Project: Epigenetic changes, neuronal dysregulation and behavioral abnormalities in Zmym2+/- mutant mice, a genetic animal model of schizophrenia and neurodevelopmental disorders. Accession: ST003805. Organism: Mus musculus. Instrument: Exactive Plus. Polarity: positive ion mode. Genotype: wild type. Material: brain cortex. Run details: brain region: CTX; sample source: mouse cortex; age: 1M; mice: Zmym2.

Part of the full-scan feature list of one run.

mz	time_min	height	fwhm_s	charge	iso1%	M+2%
298.082	4.09	1.7e5	3	-	-	-
355.368	4.09	1.6e5	6	1	24	-
674.505	4.09	1.1e5	3	1	35	-
339.373	4.09	9.7e4	6	1	27	-
224.063	4.09	2.5e5	3	-	-	-
236.062	4.09	7.6e4	6	-	-	-
310.235	4.10	4.4e5	3	1	18	-
288.253	4.10	3.8e5	3	1	19	-
320.256	4.10	3.8e5	3	1	18	-
298.274	4.10	3.0e5	3	1	23	-
263.201	4.11	1.9e5	3	1	20	-
271.190	4.11	5.0e5	5	1	18	-
228.269	4.11	2.3e5	3	1	22	-
253.180	4.11	2.1e5	6	1	16	-
284.222	4.12	3.4e5	6	1	21	-
344.316	4.12	7.7e5	3	1	20	-
243.138	4.12	1.3e5	3	1	26	-
358.296	4.12	8.1e4	12	1	27	-
257.211	4.12	8.1e4	5	-	-	-
311.127	4.12	5.8e5	3	1	14	-
310.201	4.12	4.6e5	3	1	21	-
396.104	4.12	2.2e5	3	1	14	-
317.115	4.12	1.2e5	3	-	-	-
306.204	4.12	1.1e5	5	-	-	-
514.224	4.12	1.1e5	3	1	32	-
253.144	4.12	9.6e4	3	-	-	-
481.082	4.12	9.0e4	3	-	-	-
390.087	4.12	7.9e4	3	-	-	-
340.285	4.13	9.0e4	4	-	-	-
298.347	4.14	3.2e5	3	1	21	-
244.227	4.14	1.8e5	3	-	-	-
241.264	4.14	1.7e5	3	1	16	-
380.277	4.14	1.3e5	4	1	21	-
374.327	4.14	1.2e5	3	1	27	-
277.237	4.14	7.5e4	3	-	-	-
315.196	4.14	2.0e5	3	1	23	-
266.209	4.14	7.8e4	3	-	-	-
251.201	4.15	2.0e5	5	1	19	-
369.262	4.15	1.7e5	4	1	20	-
351.251	4.15	1.6e5	3	-	-	-
524.554	4.15	9.8e4	240	-	-	-
249.185	4.16	4.1e5	10	1	23	-
259.191	4.16	2.3e5	3	1	17	-
269.248	4.16	6.5e5	4	1	19	-
318.300	4.16	2.6e5	3	1	19	-
236.059	4.16	8.1e4	24	-	-	-
296.258	4.16	7.7e4	8	-	-	-
293.173	4.17	1.5e5	10	1	22	-
352.321	4.17	1.1e5	5	-	-	-
236.083	4.17	8.2e4	18	-	-	-
552.411	4.17	1.5e5	3	-	-	-
414.321	4.17	9.9e4	7	-	-	-
222.182	4.17	9.8e4	3	-	-	-
398.288	4.17	9.7e4	3	1	25	-
442.314	4.17	8.1e4	3	-	-	-
508.385	4.18	4.5e5	3	1	31	-
226.217	4.18	2.3e5	4	1	15	-
525.412	4.18	1.9e5	3	-	-	-
316.336	4.18	1.6e5	3	-	-	-
569.438	4.18	1.3e5	3	1	35	-
253.216	4.18	3.3e5	5	1	16	-
360.347	4.18	2.1e5	3	1	20	-
481.385	4.18	1.7e5	3	1	30	-
245.132	4.18	8.2e4	41	-	-	-
225.221	4.19	1.4e5	4	-	-	-
293.209	4.20	4.5e5	4	1	22	-
267.172	4.20	4.5e5	3	1	15	5
271.227	4.20	3.2e5	3	1	21	-
284.295	4.20	1.4e5	4	1	19	-
355.109	4.20	1.3e5	3	1	22	-
321.149	4.20	2.2e5	3	1	18	-
343.132	4.20	2.1e5	3	1	15	-
280.264	4.20	1.6e5	6	-	-	-
235.205	4.20	1.2e5	6	-	-	-
428.110	4.20	8.1e4	3	-	-	-
316.195	4.20	3.0e5	3	1	15	-
329.316	4.20	1.5e5	3	1	19	-
339.252	4.20	1.2e5	10	-	-	-
273.185	4.21	3.3e5	3	1	20	-
372.347	4.21	1.3e5	3	-	-	-
361.222	4.22	2.3e5	3	1	18	-
383.204	4.22	1.9e5	3	1	22	-
317.158	4.23	9.3e4	4	-	-	-
360.274	4.24	8.2e4	4	-	-	-
267.196	4.24	6.1e5	7	1	17	-
371.241	4.24	2.6e5	3	1	20	-
414.148	4.24	1.0e5	6	1	20	-
448.327	4.24	8.0e4	3	1	41	-
307.188	4.24	5.1e5	7	-	-	-
404.301	4.24	1.2e5	3	-	-	-
366.285	4.24	1.1e5	3	-	-	-
298.274	4.24	1.0e5	5	-	-	-
436.130	4.24	8.0e4	7	-	-	-
302.233	4.25	1.2e5	7	-	-	-
318.301	4.26	1.4e5	3	1	24	-
329.170	4.26	1.9e5	7	-	-	-
308.192	4.26	1.1e5	6	-	-	-
340.216	4.26	8.6e4	3	-	-	-
273.206	4.28	7.8e5	3	1	16	-
257.211	4.28	5.4e5	3	1	17	-
275.222	4.28	3.2e5	3	1	15	-
510.287	4.28	3.2e5	3	1	31	-
313.178	4.28	1.3e5	3	1	19	-
358.332	4.28	9.1e4	5	1	28	-
457.304	4.28	1.8e5	3	1	25	-
295.188	4.28	1.5e5	3	1	19	-
275.237	4.28	3.8e5	3	1	19	-
316.285	4.28	1.5e5	4	-	-	-
252.160	4.29	1.5e5	3	-	-	-
311.258	4.29	1.6e5	4	1	19	-
237.148	4.29	1.4e5	3	1	16	-
543.344	4.29	1.1e5	3	1	35	-
315.193	4.29	1.0e5	3	-	-	-
502.317	4.30	5.5e5	3	1	32	7
377.267	4.30	1.5e5	5	1	28	-
535.355	4.30	1.1e5	3	1	34	-
516.333	4.30	9.1e4	3	1	30	-
255.280	4.30	5.9e5	3	1	16	-
485.290	4.30	4.3e5	3	1	33	-
293.175	4.30	4.1e5	3	1	19	-
315.157	4.30	1.9e5	3	1	20	-
403.210	4.31	1.8e5	5	1	22	-
367.246	4.31	1.9e5	3	1	18	-
314.305	4.32	1.6e5	3	1	23	-
292.285	4.32	9.3e4	3	-	-	-
247.227	4.32	2.9e5	3	1	17	-
355.215	4.32	7.7e4	3	-	-	-
291.253	4.32	3.4e5	3	1	17	-
308.280	4.32	2.0e5	3	-	-	-
279.280	4.32	1.5e5	3	1	19	-
275.258	4.32	1.0e5	4	-	-	-
416.337	4.32	8.5e4	4	-	-	-
321.241	4.32	8.4e4	5	-	-	-
387.321	4.33	7.8e4	3	-	-	-
237.221	4.34	1.6e5	5	1	20	-
315.173	4.34	1.4e5	5	-	-	-
352.306	4.34	1.2e5	3	-	-	-
354.337	4.34	2.8e5	8	-	-	-
372.347	4.34	1.7e5	3	1	29	-
396.332	4.34	1.4e5	3	-	-	-
440.359	4.34	1.4e5	3	1	26	-
335.279	4.34	8.6e4	4	-	-	-
329.211	4.34	8.3e4	6	-	-	-
255.232	4.35	2.7e5	6	1	19	-
312.254	4.35	1.4e5	4	-	-	-
528.411	4.35	1.3e5	3	1	34	-
572.437	4.35	1.2e5	3	1	36	-
258.243	4.35	8.0e4	6	-	-	-
484.385	4.35	1.6e5	3	1	31	-
616.464	4.35	1.1e5	3	1	31	-
356.279	4.35	1.0e5	7	-	-	-
339.289	4.35	1.0e5	6	-	-	-
301.217	4.35	1.0e5	3	-	-	-
352.319	4.36	2.1e5	3	1	29	-
336.311	4.36	2.0e5	3	1	24	-
427.304	4.36	1.7e5	2	-	-	-
319.285	4.36	1.3e5	3	-	-	-
267.232	4.36	1.2e5	6	-	-	-
391.107	4.36	9.6e4	3	-	-	-
443.205	4.36	9.4e4	3	-	-	-
400.168	4.36	8.5e4	3	-	-	-
393.309	4.36	6.8e5	3	1	21	-
252.046	4.36	3.8e5	90	-	-	-
299.258	4.36	3.5e5	3	-	-	-
416.268	4.36	2.5e5	3	1	18	-
341.269	4.36	1.9e5	5	1	32	-
268.264	4.36	1.7e5	3	1	20	-
427.179	4.36	7.5e4	3	-	-	-
355.284	4.36	5.2e5	6	1	21	-
397.283	4.36	8.2e4	4	-	-	-
270.978	4.36	8.0e4	7	-	-	-
437.374	4.36	7.7e4	2	-	-	-
373.296	4.37	1.7e5	6	-	-	-
226.952	4.37	7.6e4	70	-	-	-
404.338	4.37	1.8e5	6	-	-	-
307.224	4.37	1.2e5	4	-	-	-
398.327	4.37	1.1e5	10	-	-	-
287.222	4.38	6.9e5	3	-	-	-
318.264	4.38	3.0e5	3	1	12	-
309.204	4.38	2.8e5	3	1	16	-
279.232	4.38	1.4e5	6	-	-	-
323.258	4.38	1.2e5	7	-	-	-
363.311	4.38	8.7e4	3	-	-	-
335.165	4.39	5.3e5	3	1	19	-
460.294	4.39	4.5e5	3	1	15	-
342.337	4.39	3.3e5	3	1	27	-
380.337	4.39	2.4e5	3	1	26	-
357.147	4.39	5.1e5	3	1	18	-
442.125	4.40	1.8e5	3	-	-	-
288.225	4.40	1.1e5	3	-	-	-
664.464	4.40	7.6e4	7	-	-	-
269.138	4.40	8.9e4	3	-	-	-
441.321	4.40	8.0e4	6	-	-	-
424.364	4.40	2.7e5	3	1	28	-
273.097	4.40	2.4e5	3	1	14	-
411.251	4.40	9.0e4	6	-	-	-
361.222	4.41	6.6e5	3	1	22	-
441.189	4.41	4.4e5	3	1	23	-
504.321	4.41	3.8e5	3	1	27	-
390.322	4.41	2.5e5	5	-	-	-
